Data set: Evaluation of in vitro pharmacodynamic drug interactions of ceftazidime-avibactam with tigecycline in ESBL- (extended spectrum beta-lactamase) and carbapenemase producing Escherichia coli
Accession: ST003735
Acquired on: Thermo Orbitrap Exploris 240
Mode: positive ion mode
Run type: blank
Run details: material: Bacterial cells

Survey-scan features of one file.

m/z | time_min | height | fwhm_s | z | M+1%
756.5648 | 8.36 | 1.1e5 | 5 | - | -
800.5014 | 8.36 | 1.1e5 | 6 | - | -
678.5497 | 8.36 | 1.1e5 | 6 | - | -
808.5326 | 8.36 | 1.0e5 | 4 | - | -
730.5167 | 8.36 | 9.0e4 | 4 | - | -
736.5083 | 8.36 | 8.8e4 | 6 | - | -
798.5039 | 8.36 | 8.5e4 | 6 | - | -
878.5169 | 8.36 | 8.4e4 | 6 | - | -
582.6905 | 8.36 | 7.7e4 | 6 | - | -
824.5536 | 8.36 | 7.7e4 | 4 | - | -
804.4957 | 8.36 | 7.0e4 | 5 | - | -
876.5208 | 8.36 | 6.8e4 | 4 | - | -
680.5904 | 8.36 | 6.7e4 | 6 | - | -
273.1318 | 8.36 | 4.4e4 | 6 | - | -
604.5715 | 8.37 | 4.1e5 | 6 | - | -
138.9062 | 8.37 | 4.0e5 | 7 | - | -
502.6774 | 8.37 | 3.9e5 | 6 | - | -
374.7346 | 8.37 | 3.9e5 | 7 | - | -
616.5972 | 8.37 | 3.8e5 | 6 | - | -
496.6862 | 8.37 | 3.5e5 | 6 | - | -
664.5268 | 8.37 | 3.5e5 | 6 | - | -
618.5942 | 8.37 | 3.4e5 | 6 | - | -
614.6000 | 8.37 | 3.3e5 | 6 | - | -
486.6576 | 8.37 | 3.0e5 | 7 | - | -
684.5842 | 8.37 | 2.9e5 | 6 | - | -
784.4378 | 8.37 | 2.9e5 | 7 | - | -
666.5238 | 8.37 | 2.8e5 | 6 | - | -
436.6873 | 8.37 | 2.7e5 | 7 | - | -
522.7349 | 8.37 | 2.6e5 | 6 | - | -
610.5626 | 8.37 | 2.5e5 | 7 | - | -
386.7605 | 8.37 | 2.4e5 | 6 | - | -
674.5558 | 8.37 | 2.3e5 | 6 | - | -
556.6417 | 8.37 | 2.3e5 | 6 | - | -
376.7316 | 8.37 | 2.3e5 | 6 | - | -
638.6516 | 8.37 | 2.2e5 | 6 | - | -
662.5297 | 8.37 | 2.2e5 | 6 | - | -
668.5210 | 8.37 | 2.2e5 | 6 | - | -
676.5524 | 8.37 | 2.1e5 | 6 | - | -
550.6070 | 8.37 | 2.0e5 | 6 | - | -
572.6619 | 8.37 | 1.6e5 | 5 | - | -
744.5400 | 8.37 | 1.5e5 | 6 | - | -
734.5109 | 8.37 | 1.5e5 | 6 | - | -
620.5915 | 8.37 | 1.4e5 | 6 | - | -
802.4983 | 8.37 | 1.3e5 | 5 | - | -
612.5594 | 8.37 | 1.3e5 | 6 | - | -
504.6747 | 8.37 | 1.3e5 | 6 | - | -
602.5741 | 8.37 | 1.3e5 | 6 | - | -
216.9294 | 8.37 | 1.2e5 | 7 | - | -
792.4696 | 8.37 | 1.2e5 | 6 | - | -
698.6073 | 8.37 | 1.2e5 | 5 | - | -
514.7030 | 8.37 | 1.2e5 | 4 | - | -
812.5275 | 8.37 | 1.2e5 | 6 | - | -
612.6027 | 8.37 | 1.2e5 | 6 | - | -
722.4850 | 8.37 | 1.1e5 | 6 | - | -
790.4723 | 8.37 | 1.0e5 | 6 | - | -
688.5785 | 8.37 | 1.0e5 | 5 | - | -
818.5625 | 8.37 | 9.7e4 | 6 | - | -
794.4658 | 8.37 | 9.7e4 | 5 | - | -
740.5458 | 8.37 | 9.6e4 | 6 | - | -
842.3962 | 8.37 | 9.4e4 | 6 | - | -
746.5369 | 8.37 | 9.0e4 | 5 | - | -
814.5241 | 8.37 | 8.6e4 | 5 | - | -
788.4753 | 8.37 | 8.1e4 | 5 | - | -
880.5145 | 8.37 | 7.7e4 | 5 | - | -
868.4883 | 8.37 | 6.5e4 | 6 | - | -
129.1384 | 8.37 | 5.9e4 | 6 | - | -
378.7287 | 8.37 | 4.4e4 | 6 | - | -
776.4497 | 8.37 | 3.9e4 | 6 | - | -
200.8589 | 8.39 | 3.8e5 | 7 | - | -
318.7729 | 8.39 | 3.5e5 | 7 | - | -
370.7405 | 8.39 | 2.8e5 | 6 | - | -
775.4881 | 8.39 | 2.0e5 | 6 | - | -
772.5300 | 8.39 | 2.0e5 | 6 | - | -
778.4467 | 8.39 | 1.9e5 | 6 | - | -
546.6129 | 8.39 | 1.8e5 | 6 | - | -
779.4825 | 8.39 | 1.7e5 | 6 | - | -
672.5586 | 8.39 | 1.6e5 | 6 | - | -
770.5330 | 8.39 | 1.5e5 | 6 | - | -
774.5269 | 8.39 | 1.3e5 | 6 | - | -
773.4912 | 8.39 | 9.8e4 | 6 | - | -
726.4801 | 8.39 | 9.6e4 | 6 | - | -
670.5177 | 8.39 | 9.6e4 | 6 | - | -
762.6188 | 8.39 | 9.4e4 | 6 | - | -
320.7699 | 8.39 | 9.3e4 | 6 | - | -
870.4860 | 8.39 | 8.3e4 | 5 | - | -
840.3991 | 8.39 | 8.2e4 | 6 | - | -
552.6043 | 8.39 | 8.1e4 | 6 | - | -
788.4318 | 8.39 | 7.4e4 | 5 | - | -
755.6664 | 8.39 | 6.0e4 | 5 | - | -
562.6326 | 8.39 | 6.0e4 | 6 | - | -
121.9742 | 8.39 | 6.0e4 | 9 | - | -
759.6609 | 8.39 | 5.7e4 | 5 | - | -
660.5337 | 8.39 | 5.6e4 | 5 | - | -
202.8560 | 8.39 | 5.1e4 | 6 | - | -
757.6634 | 8.39 | 4.9e4 | 6 | - | -
164.0292 | 8.39 | 4.9e4 | 5 | - | -
200.1391 | 8.39 | 4.5e4 | 47 | - | -
898.3571 | 8.39 | 4.4e4 | 4 | - | -
844.3939 | 8.39 | 4.4e4 | 5 | - | -
301.9563 | 8.39 | 3.3e4 | 6 | - | -
86.0962 | 8.41 | 3.8e5 | 6 | - | -
780.4438 | 8.41 | 3.2e5 | 6 | - | -
494.6456 | 8.41 | 2.5e5 | 6 | - | -
548.6100 | 8.41 | 2.2e5 | 6 | - | -
777.4854 | 8.41 | 1.8e5 | 6 | - | -
786.4349 | 8.41 | 1.7e5 | 6 | - | -
767.5747 | 8.41 | 1.6e5 | 6 | - | -
769.5716 | 8.41 | 1.2e5 | 6 | - | -
781.4796 | 8.41 | 1.1e5 | 6 | - | -
765.5777 | 8.41 | 9.6e4 | 6 | - | -
768.5359 | 8.41 | 8.0e4 | 6 | - | -
763.5799 | 8.41 | 7.3e4 | 6 | - | -
771.5686 | 8.41 | 6.2e4 | 6 | - | -
90.0548 | 8.42 | 2.2e5 | 7 | - | -
760.6221 | 8.42 | 7.8e4 | 6 | - | -
764.6168 | 8.42 | 7.6e4 | 6 | - | -
134.0186 | 8.42 | 3.4e4 | 8 | - | -
72.0806 | 8.44 | 3.3e5 | 7 | - | -
487.3598 | 8.44 | 2.6e4 | 8 | - | -
443.3337 | 8.47 | 2.9e4 | 24 | - | -
261.1304 | 8.48 | 5.9e4 | 23 | - | -
685.4341 | 8.48 | 4.1e4 | 7 | - | -
195.1103 | 8.48 | 3.0e4 | 46 | - | -
273.1669 | 8.48 | 3.0e4 | 29 | - | -
307.1432 | 8.48 | 2.9e4 | 5 | - | -
385.2920 | 8.48 | 2.7e4 | 10 | - | -
167.0790 | 8.48 | 1.4e4 | 32 | - | -
457.2766 | 8.50 | 2.3e5 | 32 | 1 | 25
140.0681 | 8.50 | 1.5e5 | 7 | - | -
559.5163 | 8.50 | 1.0e5 | 44 | - | -
587.5475 | 8.50 | 7.7e4 | 41 | 1 | 37
250.1775 | 8.50 | 7.2e4 | 19 | - | -
299.1825 | 8.50 | 2.7e4 | 50 | - | -
127.0976 | 8.50 | 2.6e4 | 27 | - | -
429.3182 | 8.50 | 2.5e4 | 18 | - | -
355.2815 | 8.50 | 2.4e4 | 22 | - | -
676.7697 | 8.50 | 2.2e4 | 14 | - | -
60.0555 | 8.50 | 2.2e4 | 56 | - | -
153.0650 | 8.50 | 1.7e4 | 12 | - | -
218.1078 | 8.50 | 1.3e4 | 10 | - | -
90.0548 | 8.51 | 3.0e5 | 7 | - | -
383.0830 | 8.51 | 4.5e4 | 6 | - | -
190.0506 | 8.51 | 3.1e4 | 14 | - | -
431.9168 | 8.51 | 2.5e4 | 22 | - | -
175.1187 | 8.51 | 2.2e4 | 5 | - | -
203.2228 | 8.53 | 3.8e5 | 33 | 1 | 13
263.0823 | 8.53 | 5.9e4 | 6 | - | -
341.2658 | 8.53 | 3.4e4 | 33 | - | -
167.0812 | 8.53 | 2.2e4 | 33 | - | -
550.8245 | 8.53 | 1.9e4 | 12 | - | -
124.0861 | 8.53 | 1.8e4 | 10 | - | -
878.7349 | 8.53 | 1.7e4 | 12 | - | -
327.1773 | 8.53 | 1.3e4 | 13 | - | -
498.9005 | 8.55 | 1.7e5 | 20 | 1 | 10
84.0806 | 8.55 | 1.7e5 | 19 | - | -
566.8878 | 8.55 | 1.1e5 | 21 | - | -
682.8047 | 8.55 | 8.0e4 | 18 | - | -
692.8334 | 8.55 | 7.4e4 | 21 | - | -
808.7502 | 8.55 | 3.1e4 | 13 | - | -
734.7285 | 8.55 | 2.2e4 | 7 | - | -
557.8622 | 8.55 | 1.4e4 | 15 | - | -
876.7377 | 8.55 | 1.3e4 | 12 | - | -
184.1078 | 8.55 | 1.3e4 | 6 | - | -
624.8462 | 8.56 | 1.2e5 | 19 | 1 | 9
74.0963 | 8.58 | 3.7e5 | 10 | - | -
760.8204 | 8.58 | 5.5e4 | 18 | - | -
324.1915 | 8.58 | 2.1e4 | 20 | - | -
369.2973 | 8.58 | 1.5e4 | 13 | - | -
253.1543 | 8.58 | 1.3e4 | 7 | - | -
194.1173 | 8.59 | 1.4e5 | 10 | - | -
217.1044 | 8.59 | 1.3e5 | 52 | - | -
634.8750 | 8.59 | 7.5e4 | 20 | - | -
818.7792 | 8.59 | 3.2e4 | 16 | - | -
886.7665 | 8.59 | 2.0e4 | 13 | - | -
752.7888 | 8.61 | 3.2e4 | 16 | - | -
694.8304 | 8.61 | 2.9e4 | 18 | - | -
163.0743 | 8.61 | 2.2e4 | 35 | - | -
160.0966 | 8.61 | 1.8e4 | 7 | - | -
247.1048 | 8.61 | 1.8e4 | 18 | - | -
798.7211 | 8.61 | 1.8e4 | 17 | - | -
144.0321 | 8.61 | 1.7e4 | 23 | - | -
305.1564 | 8.62 | 3.1e4 | 15 | - | -
172.0964 | 8.62 | 2.1e4 | 13 | - | -
762.8176 | 8.62 | 2.0e4 | 17 | - | -
271.1843 | 8.62 | 1.4e4 | 8 | - | -
316.2226 | 8.62 | 1.4e4 | 20 | - | -
112.0868 | 8.64 | 7.1e4 | 256 | - | -
702.8621 | 8.64 | 4.9e4 | 19 | - | -
626.8428 | 8.64 | 3.3e4 | 20 | - | -
108.0555 | 8.64 | 1.5e4 | 31 | - | -
131.0894 | 8.64 | 1.3e4 | 10 | - | -
810.7473 | 8.65 | 2.6e4 | 19 | - | -
289.1543 | 8.65 | 1.3e4 | 7 | - | -
147.0762 | 8.65 | 1.2e4 | 14 | - | -
224.1279 | 8.67 | 2.6e4 | 62 | - | -
820.7763 | 8.67 | 2.3e4 | 17 | - | -
828.8078 | 8.68 | 2.7e4 | 18 | - | -
124.0866 | 8.68 | 2.3e4 | 12 | - | -
236.1220 | 8.68 | 1.8e4 | 41 | - | -
112.1119 | 8.68 | 1.4e4 | 11 | - | -
173.0742 | 8.68 | 1.4e4 | 9 | - | -
120.0653 | 8.70 | 3.5e5 | 24 | - | -
489.8753 | 8.70 | 1.4e4 | 7 | - | -
685.2026 | 8.70 | 1.4e4 | 12 | - | -
74.0963 | 8.72 | 4.1e5 | 8 | - | -
770.8494 | 8.72 | 2.7e4 | 18 | - | -
277.1543 | 8.72 | 1.4e4 | 12 | - | -
378.8999 | 8.72 | 1.3e4 | 6 | - | -
116.0677 | 8.73 | 3.0e4 | 19 | - | -
164.1279 | 8.73 | 1.8e4 | 45 | - | -
153.0656 | 8.73 | 1.8e4 | 14 | - | -
188.1755 | 8.73 | 1.7e4 | 44 | - | -
117.0674 | 8.73 | 1.7e4 | 16 | - | -
69.0697 | 8.73 | 1.6e4 | 29 | - | -
758.2204 | 8.73 | 1.4e4 | 12 | - | -
173.0782 | 8.75 | 1.4e5 | 51 | - | -
160.1806 | 8.75 | 2.0e4 | 45 | - | -
269.1065 | 8.75 | 1.8e4 | 27 | - | -
190.1265 | 8.75 | 1.6e4 | 44 | - | -
425.2867 | 8.75 | 1.2e4 | 19 | - | -
243.2792 | 8.76 | 6.7e4 | 49 | 1 | 20
442.8690 | 8.76 | 1.9e4 | 33 | - | -
137.0707 | 8.76 | 1.6e4 | 15 | - | -
89.1072 | 8.76 | 1.5e4 | 33 | - | -
270.1921 | 8.76 | 1.5e4 | 33 | - | -
332.3437 | 8.76 | 1.5e4 | 14 | - | -
124.0866 | 8.78 | 2.6e4 | 16 | - | -
117.1384 | 8.78 | 2.3e4 | 50 | - | -
192.0765 | 8.78 | 1.4e4 | 7 | - | -
139.0476 | 8.79 | 4.3e4 | 47 | - | -
136.0867 | 8.79 | 1.7e4 | 44 | - | -
504.8457 | 8.79 | 1.4e4 | 23 | - | -
126.0911 | 8.79 | 1.3e4 | 13 | - | -
436.8585 | 8.81 | 2.0e4 | 31 | - | -
446.8872 | 8.81 | 1.9e4 | 34 | - | -
168.1129 | 8.81 | 1.4e4 | 30 | - | -
146.9801 | 8.81 | 1.3e4 | 19 | - | -
360.3620 | 8.82 | 2.7e4 | 104 | - | -
116.0817 | 8.82 | 1.3e4 | 8 | - | -
349.8914 | 8.82 | 1.3e4 | 7 | - | -
83.0602 | 8.84 | 1.2e5 | 44 | - | -
272.1683 | 8.84 | 1.4e4 | 33 | - | -
255.1337 | 8.84 | 1.3e4 | 19 | - | -
426.8298 | 8.84 | 1.3e4 | 4 | - | -
134.0810 | 8.86 | 1.9e5 | 47 | - | -
74.0599 | 8.86 | 1.9e5 | 41 | - | -
169.0606 | 8.86 | 1.3e4 | 8 | - | -
271.1286 | 8.86 | 1.3e4 | 7 | - | -
378.8999 | 8.86 | 1.3e4 | 14 | - | -
194.1173 | 8.87 | 1.5e5 | 30 | - | -
342.2019 | 8.87 | 1.7e4 | 100 | - | -
374.8818 | 8.87 | 1.6e4 | 30 | - | -
101.0595 | 8.87 | 1.4e4 | 12 | - | -
289.1542 | 8.87 | 1.4e4 | 19 | - | -
151.1228 | 8.87 | 1.3e4 | 4 | - | -
153.1384 | 8.89 | 1.8e4 | 16 | - | -
104.1262 | 8.89 | 1.4e4 | 7 | - | -
247.1650 | 8.89 | 1.3e4 | 8 | - | -
195.1126 | 8.90 | 3.5e4 | 50 | - | -
221.1030 | 8.92 | 2.0e4 | 88 | - | -
110.0599 | 8.92 | 1.8e4 | 54 | - | -
149.0595 | 8.92 | 1.5e4 | 39 | - | -
90.9765 | 8.93 | 2.4e5 | 8 | - | -
232.8964 | 8.93 | 3.1e4 | 37 | - | -
308.8898 | 8.93 | 1.8e4 | 34 | - | -
306.8944 | 8.95 | 4.0e4 | 30 | - | -
680.4787 | 8.95 | 1.7e4 | 53 | - | -
320.8632 | 8.95 | 1.6e4 | 19 | - | -
214.1265 | 8.95 | 1.5e4 | 47 | - | -
385.2920 | 8.95 | 1.4e4 | 14 | - | -
141.0656 | 8.95 | 1.3e4 | 25 | - | -
192.1381 | 8.96 | 1.4e4 | 25 | - | -
276.1702 | 8.96 | 1.3e4 | 8 | - | -
184.1330 | 8.96 | 1.3e4 | 19 | - | -
141.1133 | 8.98 | 6.6e4 | 421 | - | -
249.1343 | 8.98 | 1.9e4 | 203 | - | -
432.8403 | 8.98 | 1.4e4 | 24 | - | -
305.1479 | 8.99 | 1.4e5 | 29 | 1 | 14
242.9252 | 8.99 | 4.5e4 | 43 | - | -
296.8656 | 9.01 | 2.4e4 | 35 | - | -
259.1425 | 9.01 | 2.4e4 | 14 | - | -
182.1286 | 9.01 | 1.5e4 | 12 | - | -
603.5213 | 9.01 | 1.5e4 | 18 | - | -
147.0762 | 9.01 | 1.5e4 | 18 | - | -
96.0555 | 9.01 | 1.3e4 | 17 | - | -
208.8907 | 9.03 | 1.3e4 | 10 | - | -
181.0969 | 9.04 | 4.6e4 | 36 | - | -
156.1210 | 9.04 | 1.3e4 | 15 | - | -
116.0731 | 9.06 | 2.9e4 | 6 | - | -
473.2505 | 9.06 | 2.5e4 | 36 | - | -
575.4903 | 9.06 | 2.1e4 | 15 | - | -
94.0650 | 9.06 | 1.5e4 | 43 | - | -
234.8935 | 9.06 | 1.3e4 | 26 | - | -
701.4081 | 9.07 | 1.7e4 | 27 | - | -
349.8916 | 9.07 | 1.3e4 | 12 | - | -
324.1914 | 9.09 | 1.6e4 | 32 | - | -
614.4825 | 9.09 | 1.6e4 | 15 | - | -
192.0765 | 9.09 | 1.4e4 | 15 | - | -
101.1072 | 9.09 | 1.3e4 | 39 | - | -
100.0504 | 9.09 | 1.3e4 | 46 | - | -
222.1122 | 9.09 | 1.3e4 | 15 | - | -
307.1433 | 9.10 | 4.5e4 | 27 | - | -
340.2226 | 9.10 | 1.8e4 | 67 | - | -
432.2799 | 9.10 | 1.6e4 | 45 | - | -
148.0774 | 9.10 | 1.3e4 | 22 | - | -
167.0802 | 9.12 | 1.8e4 | 6 | - | -
138.1024 | 9.12 | 1.5e4 | 17 | - | -
100.0392 | 9.12 | 1.5e4 | 20 | - | -
201.1595 | 9.12 | 1.3e4 | 9 | - | -
266.1511 | 9.12 | 1.3e4 | 14 | - | -
124.0867 | 9.13 | 2.8e4 | 10 | - | -
132.1038 | 9.13 | 2.7e4 | 6 | - | -
69.0697 | 9.13 | 1.6e4 | 12 | - | -
120.0653 | 9.15 | 3.7e5 | 33 | - | -
291.1335 | 9.15 | 1.7e4 | 53 | - | -
158.0922 | 9.15 | 1.3e4 | 17 | - | -
74.0599 | 9.16 | 2.0e5 | 6 | - | -
119.1177 | 9.16 | 8.4e4 | 51 | - | -
263.0824 | 9.16 | 6.1e4 | 8 | - | -
253.1544 | 9.16 | 1.7e4 | 26 | - | -
156.0420 | 9.18 | 3.0e4 | 21 | - | -
142.0973 | 9.18 | 1.6e4 | 46 | - | -
104.1262 | 9.18 | 1.5e4 | 15 | - | -
177.0769 | 9.18 | 1.5e4 | 7 | - | -
187.1439 | 9.18 | 1.3e4 | 14 | - | -
251.1850 | 9.18 | 1.3e4 | 7 | - | -
135.0843 | 9.18 | 1.3e4 | 27 | - | -
181.0969 | 9.19 | 5.3e4 | 26 | - | -
167.0811 | 9.19 | 1.5e4 | 6 | - | -
277.1543 | 9.19 | 1.4e4 | 19 | - | -
194.1173 | 9.21 | 1.3e5 | 5 | - | -
284.8138 | 9.21 | 4.5e4 | 8 | - | -
252.8761 | 9.21 | 2.7e4 | 23 | - | -
71.0602 | 9.21 | 1.5e4 | 26 | - | -
101.0595 | 9.21 | 1.5e4 | 18 | - | -
342.7723 | 9.21 | 1.4e4 | 9 | - | -
184.8887 | 9.22 | 3.1e4 | 13 | - | -
242.8472 | 9.22 | 2.2e4 | 47 | - | -
281.9042 | 9.22 | 1.9e4 | 39 | - | -
349.8915 | 9.22 | 1.9e4 | 6 | - | -
110.0711 | 9.24 | 3.6e4 | 558 | - | -
476.3059 | 9.24 | 1.7e4 | 25 | - | -
153.0656 | 9.24 | 1.6e4 | 39 | - | -
208.1078 | 9.24 | 1.6e4 | 7 | - | -
194.1285 | 9.24 | 1.3e4 | 10 | - | -
182.1285 | 9.24 | 1.3e4 | 11 | - | -
589.7589 | 9.26 | 2.0e4 | 20 | - | -
137.0456 | 9.26 | 1.6e4 | 22 | - | -
116.0534 | 9.26 | 1.4e4 | 47 | - | -
600.4671 | 9.26 | 1.4e4 | 25 | - | -
515.7590 | 9.27 | 1.8e4 | 14 | - | -
253.1545 | 9.27 | 1.5e4 | 4 | - | -
101.1072 | 9.27 | 1.5e4 | 7 | - | -
133.0686 | 9.27 | 1.5e4 | 53 | - | -
137.0707 | 9.27 | 1.5e4 | 30 | - | -
227.0813 | 9.27 | 1.4e4 | 17 | - | -
279.0930 | 9.27 | 1.4e4 | 39 | - | -
131.0530 | 9.27 | 1.4e4 | 24 | - | -
168.0687 | 9.29 | 6.8e4 | 152 | - | -
128.1068 | 9.29 | 1.4e4 | 28 | - | -
521.7718 | 9.30 | 1.3e5 | 18 | 1 | 13
495.8133 | 9.30 | 1.2e5 | 17 | - | -
509.8425 | 9.30 | 3.1e4 | 15 | - | -
519.7764 | 9.30 | 2.6e4 | 17 | - | -
534.8040 | 9.30 | 2.2e4 | 14 | - | -
393.3386 | 9.30 | 2.0e4 | 21 | - | -
317.8993 | 9.30 | 1.7e4 | 15 | - | -
217.1334 | 9.30 | 1.4e4 | 7 | - | -
162.9068 | 9.32 | 5.0e4 | 23 | - | -
538.7983 | 9.32 | 4.9e4 | 18 | - | -
517.7772 | 9.32 | 4.2e4 | 14 | - | -
143.9587 | 9.32 | 2.3e4 | 28 | - | -
167.0812 | 9.32 | 2.2e4 | 19 | - | -
488.8216 | 9.33 | 2.0e5 | 16 | - | -
303.8834 | 9.33 | 1.8e5 | 19 | - | -
511.8376 | 9.33 | 1.3e5 | 17 | - | -
468.8157 | 9.33 | 1.2e5 | 17 | - | -
508.8273 | 9.33 | 1.0e5 | 13 | - | -
139.1228 | 9.33 | 8.9e4 | 31 | - | -
491.8176 | 9.33 | 7.9e4 | 14 | - | -
466.8165 | 9.33 | 7.9e4 | 13 | - | -
199.1439 | 9.33 | 6.7e4 | 17 | - | -
104.1068 | 9.33 | 6.0e4 | 18 | - | -
483.8432 | 9.33 | 3.7e4 | 14 | - | -
151.1308 | 9.33 | 3.7e4 | 8 | - | -
687.6387 | 9.33 | 3.5e4 | 17 | - | -
506.8323 | 9.33 | 2.6e4 | 13 | - | -
502.8378 | 9.33 | 2.6e4 | 12 | - | -
481.8168 | 9.33 | 2.4e4 | 11 | - | -
299.8889 | 9.33 | 2.4e4 | 18 | - | -
208.1329 | 9.33 | 2.3e4 | 20 | - | -
485.8422 | 9.33 | 2.3e4 | 15 | - | -
126.0660 | 9.33 | 2.0e4 | 79 | - | -
568.7164 | 9.33 | 1.9e4 | 17 | - | -
192.1381 | 9.33 | 1.9e4 | 28 | - | -
115.1228 | 9.33 | 1.9e4 | 18 | - | -
521.8597 | 9.33 | 1.7e4 | 6 | - | -
153.1384 | 9.33 | 1.7e4 | 31 | - | -
289.1543 | 9.33 | 1.5e4 | 69 | - | -
140.9615 | 9.33 | 1.4e4 | 11 | - | -
